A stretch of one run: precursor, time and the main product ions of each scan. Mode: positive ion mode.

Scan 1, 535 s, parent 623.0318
[623.032,999];
[540.003,879];
[477.985,329];
[558.013,308];
[393.962,209];
[475.990,183];
[455.982,170];
[413.970,140];
[415.963,124];
[541.006,104];
[331.943,80];
[351.950,74];
[289.929,62];
[457.978,59];
[478.985,51];
[559.013,43];
[291.927,40];
[287.934,39]

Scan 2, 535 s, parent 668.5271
[668.524,999];
[390.291,283];
[332.246,269];
[359.021,198];
[394.324,175];
[265.239,175];
[355.060,96];
[333.249,84];
[282.265,77];
[266.240,69];
[341.006,64];
[292.250,61];
[299.050,61];
[254.231,59];
[391.293,57];
[395.328,57];
[360.020,56];
[264.253,55]

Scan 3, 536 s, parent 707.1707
[707.170,999];
[357.058,92];
[355.061,70];
[356.060,67];
[705.566,64];
[223.045,53];
[705.486,52];
[299.048,51];
[359.016,45];
[265.240,39];
[373.087,37];
[301.044,37];
[361.017,36];
[358.063,35];
[371.093,35];
[225.034,34];
[284.995,33];
[360.019,32]

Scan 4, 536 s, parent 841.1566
[841.160,999];
[781.191,303];
[782.195,245];
[783.192,185];
[784.190,93];
[357.061,53];
[355.059,44];
[223.045,37];
[356.059,34];
[785.195,32];
[839.591,29];
[565.072,28];
[167.032,28];
[476.005,27];
[477.000,26];
[838.575,25];
[299.054,24];
[359.020,20]

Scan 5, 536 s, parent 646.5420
[643.511,999];
[644.518,524];
[350.293,299];
[646.537,166];
[265.236,97];
[368.307,83];
[365.182,59];
[356.059,55];
[587.471,52];
[333.247,51];
[391.285,51];
[308.244,49];
[629.471,44];
[644.405,41];
[322.296,41];
[300.276,40];
[86.025,39];
[95.053,39]

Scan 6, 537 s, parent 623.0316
[623.032,999];
[540.004,880];
[477.986,296];
[558.015,289];
[620.521,261];
[475.988,217];
[393.962,155];
[455.982,147];
[621.524,126];
[415.966,121];
[413.974,112];
[331.943,101];
[541.008,93];
[351.951,86];
[289.928,76];
[353.946,47];
[457.975,43];
[274.917,42]

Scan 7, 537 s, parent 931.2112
[931.211,999];
[355.062,67];
[223.045,42];
[357.060,40];
[356.061,38];
[299.050,33];
[429.081,24];
[431.080,19];
[720.564,18];
[359.029,15];
[360.020,15];
[372.090,14];
[358.057,12];
[430.083,12];
[373.084,12];
[371.085,11];
[721.557,10];
[281.034,10]

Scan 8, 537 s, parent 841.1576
[841.159,999];
[781.192,115];
[782.190,79];
[783.191,50];
[356.059,43];
[355.061,33];
[299.049,29];
[784.185,29];
[415.031,28];
[476.997,26];
[357.060,26];
[359.021,21];
[417.027,19];
[360.018,18];
[223.045,17];
[361.019,17];
[785.186,16];
[402.980,16]

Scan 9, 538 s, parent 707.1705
[707.170,999];
[357.059,98];
[355.061,83];
[361.017,57];
[223.046,49];
[299.050,47];
[358.058,45];
[356.062,45];
[301.048,45];
[705.559,36];
[300.049,34];
[431.080,34];
[286.992,34];
[359.022,33];
[360.021,32];
[705.518,31];
[429.079,27];
[225.041,26]

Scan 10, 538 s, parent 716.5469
[672.555,999];
[322.260,529];
[673.557,448];
[480.326,279];
[716.555,179];
[418.322,160];
[436.333,123];
[323.264,107];
[674.561,101];
[481.326,98];
[434.318,84];
[388.277,62];
[332.245,56];
[477.327,55];
[670.540,54];
[150.028,44];
[264.253,37];
[394.323,36]

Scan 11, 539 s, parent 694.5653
[265.238,999];
[394.324,879];
[395.328,302];
[292.250,259];
[282.265,221];
[266.241,190];
[128.043,181];
[458.342,178];
[412.336,176];
[283.252,150];
[130.059,121];
[455.342,107];
[247.226,100];
[409.337,92];
[134.070,90];
[300.277,84];
[85.031,68];
[440.330,67]

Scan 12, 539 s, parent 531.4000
[191.083,999];
[253.088,168];
[209.095,157];
[192.088,117];
[237.063,76];
[531.398,50];
[311.084,25];
[529.393,23];
[210.097,20]

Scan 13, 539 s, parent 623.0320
[623.032,999];
[540.004,773];
[477.985,317];
[558.016,266];
[620.522,190];
[475.990,163];
[393.964,139];
[455.982,126];
[415.965,100];
[413.971,99];
[541.008,97];
[331.943,97];
[621.528,71];
[351.952,59];
[289.928,49];
[457.982,47];
[290.915,38];
[333.937,37]

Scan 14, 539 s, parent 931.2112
[931.210,999];
[355.060,67];
[356.061,54];
[357.059,36];
[299.049,33];
[430.082,24];
[431.080,22];
[223.045,19];
[359.022,18];
[361.016,17];
[358.057,15];
[429.084,15];
[301.047,14];
[341.009,14];
[371.090,13];
[929.246,12];
[373.089,11];
[284.997,10]

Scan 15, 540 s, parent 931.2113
[931.211,999];
[355.059,62];
[356.063,47];
[357.060,35];
[429.085,26];
[430.084,24];
[299.050,22];
[223.044,21];
[359.021,20];
[431.081,17];
[371.091,16];
[360.022,16];
[929.245,14];
[372.091,13];
[300.050,12];
[361.014,11];
[358.059,10];
[432.084,8]

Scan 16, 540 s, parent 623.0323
[623.032,999];
[540.004,882];
[477.985,349];
[558.015,304];
[475.989,192];
[455.982,155];
[393.962,144];
[413.972,117];
[415.967,108];
[331.943,78];
[541.005,74];
[620.521,65];
[621.451,63];
[351.951,57];
[269.921,46];
[457.978,45];
[289.930,43];
[287.935,42]

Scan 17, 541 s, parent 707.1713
[707.171,999];
[355.062,239];
[357.059,163];
[223.046,114];
[299.049,107];
[356.061,106];
[359.019,74];
[371.092,69];
[284.997,65];
[361.018,65];
[301.048,53];
[300.051,47];
[430.085,46];
[358.059,45];
[225.027,43];
[705.569,40];
[286.992,39];
[360.020,39]

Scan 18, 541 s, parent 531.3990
[191.083,999];
[253.088,153];
[209.096,120];
[192.086,101];
[531.399,69];
[260.221,54]

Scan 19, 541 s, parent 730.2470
[262.238,999];
[728.576,743];
[263.240,432];
[280.250,355];
[727.557,304];
[355.060,271];
[299.049,246];
[684.554,157];
[547.518,151];
[685.561,129];
[374.294,122];
[359.018,114];
[243.051,109];
[726.597,105];
[221.068,102];
[404.303,93];
[225.037,92];
[466.308,91]

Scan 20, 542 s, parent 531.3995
[191.083,999];
[253.089,147];
[209.096,118];
[192.088,111];
[531.400,74];
[260.223,47]

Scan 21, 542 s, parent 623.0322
[623.032,999];
[540.005,772];
[477.987,317];
[558.015,259];
[455.982,189];
[393.963,157];
[475.990,141];
[413.973,117];
[415.965,115];
[541.008,106];
[331.942,69];
[457.978,61];
[621.453,57];
[351.950,57];
[289.930,51];
[353.945,45];
[395.964,39]

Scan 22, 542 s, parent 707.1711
[707.171,999];
[355.061,271];
[357.058,220];
[223.045,183];
[299.049,157];
[356.062,138];
[359.019,102];
[284.997,82];
[360.019,72];
[361.019,68];
[371.092,68];
[300.048,65];
[224.047,64];
[301.047,62];
[373.089,60];
[225.027,59];
[429.080,57];
[281.035,52]

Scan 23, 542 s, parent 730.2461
[262.238,999];
[263.241,387];
[728.583,199];
[280.250,139];
[727.560,125];
[546.524,100];
[547.526,78];
[709.579,71];
[264.245,63];
[529.516,49];
[250.237,41];
[355.061,41];
[281.253,40];
[374.296,36];
[284.282,36];
[684.549,34];
[548.527,29];
[708.574,28]

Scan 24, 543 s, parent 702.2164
[355.060,999];
[698.990,647];
[299.049,469];
[359.020,420];
[223.045,406];
[699.491,395];
[284.997,350];
[356.060,335];
[698.488,258];
[429.083,237];
[371.090,234];
[225.026,190];
[281.038,186];
[357.058,143];
[341.009,141];
[360.019,123];
[372.093,112];
[300.051,110]

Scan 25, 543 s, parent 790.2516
[355.061,999];
[369.076,775];
[359.019,542];
[299.049,531];
[356.061,408];
[223.045,372];
[371.089,370];
[313.066,354];
[284.996,323];
[237.063,293];
[385.108,279];
[370.077,270];
[443.100,215];
[373.035,212];
[429.081,202];
[357.058,200];
[341.007,183];
[225.026,182]

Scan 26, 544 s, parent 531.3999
[191.083,999];
[209.095,143];
[253.089,116];
[192.086,109];
[531.400,94];
[529.401,66];
[528.447,54];
[529.448,52];
[262.237,33];
[260.223,26];
[210.104,25];
[435.244,23];
[529.344,22];
[159.090,22];
[254.095,21];
[193.097,20]

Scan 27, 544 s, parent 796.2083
[796.207,999];
[793.500,212];
[198.954,143];
[794.506,125];
[577.517,102];
[355.059,95];
[748.589,78];
[299.049,67];
[357.058,66];
[370.080,64];
[371.079,60];
[356.060,55];
[358.061,50];
[794.597,49];
[361.016,43];
[301.047,41];
[372.079,39];
[285.000,37]

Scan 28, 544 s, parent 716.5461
[672.555,999];
[673.559,489];
[322.261,317];
[394.323,146];
[480.327,130];
[282.266,111];
[674.564,97];
[418.323,82];
[716.547,82];
[434.318,78];
[436.334,65];
[323.264,64];
[265.238,63];
[332.246,49];
[264.254,41];
[350.294,40];
[481.330,29];
[412.337,29]

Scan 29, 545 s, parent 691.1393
[691.139,999];
[646.540,99];
[394.324,79];
[357.059,62];
[265.238,59];
[282.265,55];
[223.046,50];
[299.050,48];
[647.541,43];
[301.048,37];
[294.228,37];
[355.060,34];
[356.061,30];
[390.289,28];
[254.231,26];
[366.291,25];
[281.037,23];
[225.033,22]

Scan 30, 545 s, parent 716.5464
[672.554,999];
[673.557,468];
[322.259,249];
[480.326,172];
[355.061,171];
[394.324,170];
[282.266,146];
[674.562,107];
[716.544,92];
[356.060,82];
[452.293,78];
[418.325,70];
[299.050,66];
[237.062,64];
[359.020,63];
[436.336,62];
[265.238,60];
[294.228,57]

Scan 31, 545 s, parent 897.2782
[897.276,999];
[237.061,45];
[371.088,32];
[429.081,30];
[430.088,30];
[355.058,29];
[895.686,25];
[223.046,25];
[356.058,24];
[299.050,22];
[357.062,19];
[894.667,19];
[895.264,18];
[117.062,18];
[445.112,18];
[300.049,16];
[359.019,15];
[708.181,14]

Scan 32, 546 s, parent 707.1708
[707.171,999];
[357.060,117];
[355.061,115];
[660.552,84];
[705.581,75];
[322.260,66];
[299.049,61];
[356.062,60];
[704.511,55];
[301.045,50];
[661.554,44];
[223.044,44];
[358.058,41];
[360.021,37];
[359.019,36];
[704.574,36];
[167.032,36];
[284.994,34]

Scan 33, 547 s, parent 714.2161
[355.060,999];
[237.062,784];
[672.554,503];
[359.019,501];
[299.050,378];
[429.082,346];
[356.061,321];
[371.093,269];
[284.996,258];
[223.046,204];
[341.008,174];
[673.559,174];
[360.020,140];
[238.063,132];
[281.038,129];
[357.060,123];
[430.083,120];
[225.025,117]

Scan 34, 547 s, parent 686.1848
[355.060,999];
[299.049,835];
[223.046,791];
[225.026,391];
[356.061,367];
[281.037,285];
[359.019,238];
[284.996,224];
[429.082,208];
[300.050,202];
[357.058,201];
[371.093,188];
[297.070,158];
[224.047,154];
[301.047,97];
[282.038,90];
[430.083,90];
[149.019,79]

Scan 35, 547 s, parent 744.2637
[698.572,999];
[299.050,648];
[699.574,436];
[359.019,417];
[322.261,380];
[237.063,343];
[355.060,302];
[480.327,232];
[281.038,231];
[167.033,217];
[149.019,208];
[300.051,200];
[742.513,193];
[415.030,184];
[239.077,170];
[238.061,162];
[742.560,147];
[429.083,147]

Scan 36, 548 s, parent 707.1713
[707.172,999];
[357.058,104];
[355.058,77];
[660.556,64];
[356.062,59];
[301.044,55];
[705.570,50];
[223.047,38];
[284.994,37];
[299.049,37];
[431.082,35];
[360.020,31];
[661.553,31];
[149.021,30];
[361.019,28];
[394.325,26];
[373.092,25];
[358.065,24]

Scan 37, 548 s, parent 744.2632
[698.570,999];
[237.062,643];
[699.575,458];
[299.049,454];
[322.261,265];
[355.059,233];
[238.063,218];
[359.019,211];
[239.075,195];
[281.036,178];
[167.032,162];
[300.049,151];
[480.324,149];
[225.024,145];
[356.061,128];
[700.576,120];
[163.037,120];
[149.018,115]

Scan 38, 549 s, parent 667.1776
[359.019,999];
[341.007,405];
[355.060,322];
[360.019,311];
[429.082,281];
[239.078,269];
[225.025,262];
[149.020,196];
[299.049,186];
[284.996,180];
[167.032,175];
[361.017,168];
[342.008,136];
[221.066,131];
[430.084,107];
[356.061,105];
[73.010,100];
[147.040,90]

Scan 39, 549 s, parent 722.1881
[722.187,999];
[357.059,181];
[237.062,154];
[356.061,119];
[358.059,116];
[239.061,112];
[361.017,111];
[355.060,108];
[238.063,100];
[359.020,75];
[360.019,60];
[301.047,60];
[431.080,59];
[432.081,57];
[359.056,55];
[362.019,54];
[299.050,54];
[300.051,50]

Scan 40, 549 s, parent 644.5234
[644.523,999];
[332.246,306];
[390.292,275];
[391.291,66];
[333.249,62];
[642.425,53];
[641.549,47];
[641.460,45];
[642.516,44];
[641.416,40];
[334.255,28];
[95.054,24];
[350.294,22];
[237.059,17];
[142.912,17];
[355.065,15];
[277.202,15];
[576.492,15]

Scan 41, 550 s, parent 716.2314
[355.060,999];
[237.062,838];
[359.019,509];
[299.049,378];
[356.061,342];
[429.082,297];
[284.996,261];
[371.092,235];
[341.008,206];
[223.046,195];
[357.059,192];
[238.063,185];
[360.020,164];
[281.037,143];
[225.026,128];
[430.083,125];
[266.985,112];
[361.017,94]

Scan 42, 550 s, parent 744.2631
[237.062,999];
[299.048,458];
[238.063,418];
[355.060,354];
[698.571,282];
[359.019,279];
[239.069,213];
[163.037,207];
[281.037,204];
[181.050,190];
[300.049,173];
[356.060,159];
[225.025,157];
[149.019,145];
[429.082,143];
[167.032,136];
[301.047,123];
[221.065,110]

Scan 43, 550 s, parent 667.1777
[359.019,999];
[341.008,411];
[360.020,320];
[355.061,314];
[429.082,279];
[225.025,241];
[239.078,240];
[149.020,196];
[284.996,189];
[361.017,177];
[167.032,172];
[299.049,165];
[342.008,130];
[221.066,125];
[430.083,117];
[356.062,108];
[147.040,86];
[73.011,86]

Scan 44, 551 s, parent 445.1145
[359.019,999];
[225.026,691];
[149.019,556];
[167.032,528];
[341.008,437];
[360.021,393];
[147.041,299];
[73.010,269];
[342.993,216];
[361.016,212];
[207.012,206];
[324.974,192];
[342.011,167];
[223.044,142];
[168.033,119];
[299.050,110];
[325.973,104];
[150.020,100]

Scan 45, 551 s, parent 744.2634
[299.049,999];
[698.570,670];
[359.020,621];
[237.062,440];
[355.060,415];
[149.019,402];
[239.077,332];
[699.576,300];
[300.049,297];
[167.032,296];
[281.037,269];
[322.261,249];
[360.022,227];
[415.030,225];
[225.026,222];
[480.324,217];
[341.007,194];
[301.046,192]

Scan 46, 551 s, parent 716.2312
[355.060,999];
[237.062,843];
[359.019,513];
[299.049,402];
[356.061,338];
[429.083,302];
[284.996,274];
[371.094,219];
[357.059,211];
[223.046,208];
[341.007,189];
[238.063,184];
[360.020,164];
[225.025,133];
[281.037,132];
[430.083,130];
[361.018,110];
[300.050,97]

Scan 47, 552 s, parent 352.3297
[73.011,999];
[74.990,509];
[99.030,421];
[91.025,267];
[97.068,258];
[111.088,227];
[58.995,214];
[93.004,196];
[105.042,196];
[127.066,194];
[329.311,191];
[83.051,188];
[87.027,176];
[350.272,174];
[85.011,109];
[103.024,109];
[75.991,93];
[245.214,90]

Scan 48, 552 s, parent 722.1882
[722.188,999];
[394.324,255];
[282.265,235];
[357.059,192];
[237.063,134];
[239.062,108];
[356.062,97];
[355.060,88];
[361.017,86];
[238.063,83];
[358.059,81];
[283.269,60];
[301.047,59];
[360.019,56];
[720.558,54];
[265.240,54];
[395.327,53];
[359.056,52]

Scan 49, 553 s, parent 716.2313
[355.060,999];
[237.062,877];
[359.019,525];
[299.049,439];
[356.062,333];
[429.082,295];
[284.997,280];
[371.093,258];
[672.555,257];
[223.046,224];
[238.063,209];
[357.058,199];
[360.019,184];
[341.007,183];
[225.025,146];
[281.037,136];
[430.084,129];
[673.559,121]

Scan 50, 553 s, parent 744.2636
[299.049,999];
[698.569,993];
[359.019,788];
[355.059,463];
[149.020,398];
[300.049,367];
[239.077,365];
[281.035,361];
[699.578,358];
[415.030,338];
[225.025,299];
[167.033,292];
[322.258,260];
[360.017,258];
[237.062,239];
[480.325,200];
[301.047,182];
[742.557,176]

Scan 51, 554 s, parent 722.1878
[722.188,999];
[357.059,406];
[237.061,314];
[356.061,281];
[358.059,265];
[282.267,258];
[239.061,256];
[361.019,211];
[355.060,194];
[394.324,194];
[238.062,189];
[674.557,149];
[299.049,141];
[373.089,136];
[301.046,136];
[360.021,129];
[362.017,118];
[286.995,109]

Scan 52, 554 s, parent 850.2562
[355.060,999];
[371.092,395];
[356.061,351];
[299.050,319];
[359.020,297];
[429.082,237];
[223.046,199];
[357.059,186];
[284.996,146];
[372.093,132];
[445.115,118];
[341.008,105];
[281.037,104];
[430.084,101];
[360.020,94];
[297.070,83];
[300.050,81];
[373.087,81]

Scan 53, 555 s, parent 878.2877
[541.119,999];
[542.120,463];
[355.060,435];
[359.046,366];
[543.118,363];
[467.097,360];
[433.070,349];
[356.060,183];
[299.049,156];
[357.058,150];
[468.100,144];
[434.071,138];
[615.142,137];
[469.098,135];
[544.119,127];
[371.091,126];
[360.047,126];
[429.084,108]

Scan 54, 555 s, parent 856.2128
[856.213,999];
[357.059,189];
[355.061,162];
[356.061,127];
[358.059,84];
[373.090,68];
[299.050,66];
[361.017,61];
[371.093,51];
[431.081,51];
[372.094,51];
[223.046,49];
[359.020,47];
[301.048,46];
[300.050,43];
[284.997,39];
[430.083,35];
[360.020,35]

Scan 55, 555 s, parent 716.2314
[672.556,999];
[355.061,633];
[237.063,518];
[673.556,392];
[359.020,309];
[356.061,241];
[299.049,231];
[429.083,196];
[322.261,164];
[284.998,147];
[674.564,143];
[238.062,127];
[357.059,125];
[371.091,114];
[360.023,112];
[223.045,96];
[281.038,88];
[225.026,88]

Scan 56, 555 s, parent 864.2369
[861.207,999];
[862.206,489];
[860.211,430];
[223.045,236];
[355.060,200];
[356.063,91];
[864.227,69];
[299.050,65];
[225.026,61];
[359.019,61];
[224.045,56];
[861.658,56];
[371.091,52];
[281.037,47];
[429.081,46];
[415.027,43];
[563.073,43];
[300.051,40]

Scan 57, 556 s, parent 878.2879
[541.118,999];
[355.060,721];
[542.119,488];
[543.118,399];
[467.098,392];
[433.069,370];
[359.046,366];
[356.061,356];
[299.049,310];
[357.058,208];
[239.078,192];
[371.093,187];
[468.097,171];
[300.049,144];
[429.083,142];
[281.036,119];
[615.138,117];
[544.116,116]

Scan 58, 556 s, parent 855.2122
[855.211,999];
[355.060,254];
[357.059,200];
[356.061,193];
[299.050,94];
[371.092,80];
[359.019,80];
[373.090,71];
[223.046,67];
[361.018,59];
[372.093,58];
[431.081,57];
[284.996,57];
[358.059,56];
[360.020,53];
[300.050,49];
[430.083,46];
[429.082,46]

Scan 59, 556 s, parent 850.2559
[355.060,999];
[371.092,357];
[356.061,353];
[299.049,290];
[359.019,290];
[429.083,246];
[223.046,205];
[357.059,194];
[284.996,150];
[372.094,136];
[341.008,128];
[281.037,123];
[445.114,108];
[430.083,103];
[360.020,90];
[297.070,85];
[373.085,81];
[300.050,74]

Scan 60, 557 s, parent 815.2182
[355.060,999];
[299.049,573];
[239.078,395];
[356.061,337];
[359.019,251];
[284.996,236];
[281.037,226];
[221.066,213];
[149.020,197];
[357.059,189];
[225.025,170];
[167.032,168];
[415.030,161];
[300.050,152];
[341.008,96];
[266.984,88];
[147.040,84];
[301.047,80]

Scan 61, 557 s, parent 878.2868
[541.118,999];
[355.060,942];
[542.118,500];
[356.061,434];
[299.049,421];
[467.098,353];
[433.070,345];
[359.045,331];
[543.117,324];
[357.057,303];
[239.078,237];
[371.093,212];
[429.083,187];
[281.038,179];
[468.098,163];
[221.066,160];
[225.024,151];
[167.032,148]

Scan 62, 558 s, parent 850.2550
[355.060,999];
[371.092,360];
[356.061,346];
[299.049,291];
[359.019,285];
[429.082,243];
[223.046,206];
[357.059,190];
[284.996,150];
[372.093,133];
[341.008,126];
[281.037,122];
[445.114,110];
[430.083,98];
[360.020,89];
[297.069,81];
[373.085,75];
[300.050,73]

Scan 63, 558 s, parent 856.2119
[856.212,999];
[357.058,141];
[355.060,117];
[356.061,97];
[358.059,56];
[299.050,45];
[373.090,43];
[361.018,40];
[359.019,38];
[223.046,38];
[431.081,36];
[371.092,36];
[301.047,35];
[372.092,31];
[360.020,30];
[300.050,29];
[284.996,27];
[430.083,23]

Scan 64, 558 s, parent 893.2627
[355.060,999];
[356.061,350];
[299.049,293];
[359.019,290];
[371.093,245];
[429.082,227];
[357.058,195];
[223.046,163];
[239.078,126];
[284.995,119];
[281.037,100];
[430.083,96];
[445.114,95];
[372.093,94];
[415.029,91];
[341.007,91];
[167.032,87];
[149.019,87]

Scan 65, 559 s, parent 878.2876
[541.119,999];
[355.061,744];
[542.119,486];
[356.060,348];
[299.049,343];
[467.098,329];
[543.117,313];
[433.070,304];
[359.045,299];
[357.059,216];
[239.078,198];
[468.098,146];
[429.082,145];
[371.092,139];
[281.038,137];
[300.050,124];
[284.996,115];
[434.070,111]

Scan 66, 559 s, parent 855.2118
[855.211,999];
[355.060,236];
[357.059,183];
[356.061,171];
[299.050,84];
[371.092,74];
[359.019,69];
[373.089,67];
[223.046,66];
[372.093,56];
[361.017,53];
[431.081,52];
[360.020,51];
[358.059,50];
[284.996,49];
[300.050,46];
[429.082,44];
[430.084,40]

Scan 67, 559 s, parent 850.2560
[355.060,999];
[371.092,362];
[356.061,355];
[299.049,293];
[359.019,286];
[429.082,240];
[223.046,202];
[357.059,195];
[284.996,150];
[372.093,130];
[341.008,120];
[281.037,119];
[445.114,111];
[430.083,107];
[360.020,88];
[297.069,82];
[373.086,79];
[300.050,78]

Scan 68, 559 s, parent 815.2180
[355.060,999];
[299.049,639];
[239.078,437];
[356.061,336];
[359.019,279];
[284.996,267];
[281.037,226];
[149.020,218];
[221.066,214];
[225.025,189];
[167.032,188];
[357.058,183];
[415.030,170];
[300.049,153];
[341.008,102];
[147.040,95];
[266.984,95];
[240.079,91]

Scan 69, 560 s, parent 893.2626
[355.060,999];
[356.061,322];
[359.019,320];
[299.049,294];
[429.082,230];
[371.093,229];
[357.058,177];
[223.046,171];
[239.078,138];
[281.036,111];
[360.021,110];
[300.049,110];
[284.997,106];
[415.029,102];
[430.082,96];
[445.114,92];
[341.008,86];
[372.093,78]

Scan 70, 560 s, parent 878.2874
[541.119,999];
[542.119,488];
[355.060,426];
[467.096,359];
[543.118,334];
[359.046,329];
[433.069,249];
[299.050,189];
[356.063,158];
[468.098,153];
[357.059,121];
[434.071,114];
[615.137,113];
[371.093,106];
[544.115,103];
[469.097,96];
[239.078,91];
[435.068,77]

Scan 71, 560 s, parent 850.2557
[355.060,999];
[356.061,355];
[371.092,353];
[299.049,312];
[359.019,303];
[429.082,255];
[223.046,209];
[357.058,189];
[284.996,158];
[372.093,130];
[281.037,113];
[430.083,109];
[445.114,109];
[341.007,106];
[360.020,95];
[373.086,86];
[297.069,82];
[300.050,79]

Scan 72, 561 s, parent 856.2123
[856.211,999];
[357.059,172];
[355.061,136];
[356.062,135];
[358.059,69];
[299.049,61];
[373.091,56];
[223.045,46];
[361.018,45];
[431.081,45];
[359.019,43];
[301.047,43];
[360.020,39];
[284.996,38];
[371.093,37];
[372.093,37];
[300.050,36];
[359.056,27]

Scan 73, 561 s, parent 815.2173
[355.060,999];
[299.049,596];
[239.078,422];
[356.061,350];
[284.996,289];
[359.019,268];
[281.037,220];
[221.065,204];
[167.032,195];
[357.058,190];
[149.019,183];
[225.025,177];
[300.050,170];
[415.030,166];
[301.046,103];
[341.007,102];
[360.019,89];
[266.984,87]

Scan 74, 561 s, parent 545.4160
[191.083,999];
[545.415,129];
[192.087,123];
[267.107,34];
[223.112,28];
[209.096,28]

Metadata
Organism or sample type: Rivulariaceae (cyanobacteria)
Acquired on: maXis
Preparation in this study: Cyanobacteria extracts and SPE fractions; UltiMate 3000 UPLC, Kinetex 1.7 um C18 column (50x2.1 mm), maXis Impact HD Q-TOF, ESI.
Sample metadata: extract: crude extract; method: C18 reversed phase LC-MS/MS, maXis Q-TOF, ESI
Study: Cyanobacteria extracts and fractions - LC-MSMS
